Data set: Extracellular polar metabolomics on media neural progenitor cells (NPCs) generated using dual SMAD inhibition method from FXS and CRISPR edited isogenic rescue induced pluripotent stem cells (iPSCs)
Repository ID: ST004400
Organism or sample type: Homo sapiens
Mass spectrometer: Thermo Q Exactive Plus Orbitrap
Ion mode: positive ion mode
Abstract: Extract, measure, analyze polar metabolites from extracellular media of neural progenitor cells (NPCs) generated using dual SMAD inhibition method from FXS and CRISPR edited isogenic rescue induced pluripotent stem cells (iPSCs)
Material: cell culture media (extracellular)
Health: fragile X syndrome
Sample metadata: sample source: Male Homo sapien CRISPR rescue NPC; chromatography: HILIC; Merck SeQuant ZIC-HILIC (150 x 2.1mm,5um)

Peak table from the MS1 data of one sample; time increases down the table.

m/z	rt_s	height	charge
196.126	243	5.8e4	-
122.096	243	5.8e4	-
167.081	245	3.0e5	-
118.091	245	1.1e5	-
498.239	245	5.9e4	-
212.084	246	4.7e4	-
440.321	248	6.1e4	-
128.071	249	2.6e5	-
204.087	249	1.5e5	-
178.072	249	1.0e5	-
194.129	249	6.9e4	-
82.066	249	5.7e4	-
74.061	251	3.2e5	-
189.113	251	9.4e4	-
207.124	251	7.5e4	-
112.112	251	7.4e4	-
186.112	252	1.2e5	-
126.077	252	8.1e4	-
421.173	252	8.0e4	-
101.060	252	7.5e4	-
210.112	252	7.0e4	-
122.060	252	5.2e4	-
239.248	254	6.6e4	-
340.196	254	6.3e4	-
179.119	254	5.3e4	-
343.189	255	2.1e5	-
326.210	255	1.8e5	-
140.037	255	1.2e5	-
192.985	255	1.2e5	-
266.079	255	8.5e4	-
206.067	255	6.0e4	-
191.048	256	1.5e5	-
160.901	256	7.2e4	-
117.066	256	6.1e4	-
257.959	256	5.6e4	-
280.090	256	5.1e4	-
134.027	258	4.7e5	-
118.091	258	1.1e5	-
402.126	258	9.8e4	-
177.095	258	7.4e4	-
